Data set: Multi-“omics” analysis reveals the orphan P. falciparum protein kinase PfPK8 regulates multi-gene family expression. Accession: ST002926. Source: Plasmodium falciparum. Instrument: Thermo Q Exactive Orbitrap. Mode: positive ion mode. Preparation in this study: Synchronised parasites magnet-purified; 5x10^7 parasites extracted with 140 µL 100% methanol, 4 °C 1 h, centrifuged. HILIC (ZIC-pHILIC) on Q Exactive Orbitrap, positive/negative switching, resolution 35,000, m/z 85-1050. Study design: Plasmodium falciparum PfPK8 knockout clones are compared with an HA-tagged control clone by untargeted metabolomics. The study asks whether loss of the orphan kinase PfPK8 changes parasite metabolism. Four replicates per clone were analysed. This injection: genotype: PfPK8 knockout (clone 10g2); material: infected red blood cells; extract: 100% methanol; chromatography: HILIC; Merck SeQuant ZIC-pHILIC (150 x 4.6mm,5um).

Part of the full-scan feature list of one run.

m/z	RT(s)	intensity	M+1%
90.744	420	2.0e5	-
838.556	420	1.9e5	-
729.526	420	1.8e5	-
320.207	420	1.7e5	-
679.510	420	1.6e5	-
923.788	421	2.1e5	-
153.091	421	1.7e5	-
753.561	421	1.3e5	-
212.149	421	1.3e5	-
812.544	422	4.6e5	64
786.534	422	3.0e5	-
849.772	423	5.5e5	-
90.520	423	2.5e5	-
761.439	423	2.3e5	-
877.803	424	7.3e5	-
880.590	424	2.7e5	-
708.545	424	1.8e5	-
905.833	424	1.4e5	-
419.315	424	1.4e5	-
275.277	425	2.2e5	-
888.798	425	1.7e5	-
884.613	425	1.3e5	-
900.799	426	8.4e5	-
847.757	426	3.0e5	-
836.543	426	1.6e5	-
87.518	426	1.3e5	-
950.814	426	1.2e5	-
693.525	427	2.0e5	-
788.772	427	1.9e5	-
111.080	427	1.4e5	-
884.768	427	1.4e5	-
902.815	428	6.2e5	-
635.543	428	1.5e5	-
578.522	428	1.4e5	-
87.400	430	2.8e5	-
814.559	430	1.9e5	-
86.066	430	1.6e5	-
97.065	430	1.4e5	-
130.159	431	1.3e6	-
104.070	431	1.8e5	-
235.913	431	1.5e5	-
878.575	431	1.4e5	-
136.021	431	1.4e5	-
762.531	432	2.7e5	-
157.086	432	1.5e5	-
810.527	432	1.3e5	-
854.574	433	3.6e5	-
123.055	433	2.5e5	-
845.739	433	2.0e5	-
864.798	433	1.4e5	-
688.490	433	1.4e5	-
220.118	433	1.2e5	-
882.605	434	7.1e5	55
179.106	434	5.4e5	-
195.122	434	5.3e5	-
172.169	434	3.3e5	-
355.063	434	2.3e5	-
453.344	434	1.8e5	-
87.518	434	1.6e5	-
130.050	434	1.6e5	-
132.965	434	1.4e5	-
764.531	434	1.4e5	-
212.149	434	1.4e5	-
861.772	434	1.3e5	-
346.222	434	1.2e5	-
881.592	435	1.5e5	-
837.547	435	1.4e5	-
879.816	436	1.6e5	-
855.577	436	1.3e5	-
887.787	436	1.2e5	-
791.560	437	7.3e5	-
476.251	437	1.3e5	-
168.123	439	2.3e5	-
530.283	439	2.0e5	-
116.070	440	1.9e5	-
131.162	440	1.6e5	-
753.563	440	1.2e5	-
187.096	443	1.3e5	-
90.185	445	1.4e5	-
392.227	445	1.4e5	-
1131.311	445	1.2e5	-
282.279	446	1.2e5	-
158.096	446	1.2e5	-
806.567	447	1.2e5	-
843.729	448	6.2e5	-
837.682	448	1.4e5	39
841.715	449	8.1e5	-
90.633	449	6.2e5	-
90.745	449	3.4e5	-
840.703	449	2.6e5	-
276.196	449	2.1e5	-
234.133	450	2.9e5	-
348.202	450	1.5e5	-
139.075	450	1.2e5	-
169.086	451	5.3e5	-
179.107	451	4.7e5	-
827.699	451	3.6e5	-
161.096	451	3.6e5	-
130.966	451	3.3e5	-
803.691	451	2.2e5	-
115.075	451	1.9e5	-
188.128	451	1.8e5	-
132.964	451	1.3e5	-
113.060	451	1.2e5	-
87.735	452	2.2e5	-
90.185	452	1.7e5	-
177.055	452	1.7e5	-
246.170	452	1.3e5	-
839.700	453	3.7e5	-
87.630	453	1.4e5	-
760.731	453	1.2e5	-
306.191	453	1.2e5	-
810.661	455	1.4e5	-
90.409	456	9.9e5	-
842.719	456	4.8e5	-
87.624	456	4.2e5	-
829.715	456	3.7e5	55
87.518	456	2.7e5	-
828.703	456	2.6e5	-
90.185	456	1.9e5	-
123.080	456	1.9e5	-
835.667	456	1.5e5	-
156.175	456	1.5e5	-
801.684	457	1.3e6	51
149.023	457	1.2e6	12
799.668	457	9.2e5	48
402.268	457	7.7e5	-
90.521	457	5.1e5	-
334.186	457	5.0e5	-
251.164	457	2.7e5	-
90.406	457	1.9e5	-
393.312	457	1.8e5	-
292.176	457	1.6e5	-
87.294	457	1.2e5	-
185.117	457	1.2e5	-
169.049	457	1.2e5	-
378.212	458	3.3e5	-
141.091	458	1.2e5	-
759.637	459	1.0e6	41
809.653	459	3.8e5	-
437.410	459	3.6e5	-
90.185	459	1.9e5	-
87.630	459	1.5e5	-
774.658	459	1.4e5	-
313.176	459	1.3e5	-
400.244	459	1.3e5	-
187.126	459	1.3e5	-
302.196	459	1.2e5	-
271.154	459	1.2e5	-
233.915	459	2.1e5	-
323.233	459	1.7e5	-
187.096	459	1.2e5	-
207.124	460	2.0e5	-
288.181	460	1.6e5	-
786.659	461	9.3e5	-
217.107	461	3.6e5	-
239.149	461	2.2e5	-
362.217	461	2.1e5	-
184.066	461	2.0e5	-
320.207	461	2.0e5	-
175.097	461	1.8e5	-
771.637	461	1.5e5	-
243.206	461	1.4e5	-
165.113	461	1.3e5	-
109.101	461	1.3e5	-
269.194	461	1.3e5	-
320.171	461	1.3e5	-
757.621	462	4.7e5	48
195.065	462	4.5e5	-
773.653	462	3.8e5	-
155.107	462	3.0e5	-
183.102	462	2.9e5	-
175.892	462	2.4e5	-
336.201	462	2.1e5	-
232.154	462	2.1e5	-
173.117	462	2.0e5	-
276.181	462	2.0e5	-
278.160	462	2.0e5	-
304.176	462	1.9e5	-
256.176	462	1.8e5	-
240.142	462	1.6e5	-
276.144	462	1.5e5	-
129.102	463	3.8e5	-
318.191	463	2.9e5	-
745.620	463	2.8e5	-
211.133	463	2.4e5	-
783.637	463	2.1e5	-
157.086	463	2.1e5	-
260.149	463	2.0e5	-
227.128	463	1.9e5	-
114.091	463	1.7e5	-
725.556	463	1.6e5	-
199.097	463	1.6e5	-
213.112	463	1.5e5	-
229.191	463	1.5e5	-
216.123	463	1.3e5	-
195.123	464	9.6e5	-
230.140	464	8.1e5	-
218.139	464	6.8e5	-
189.113	464	5.5e5	-
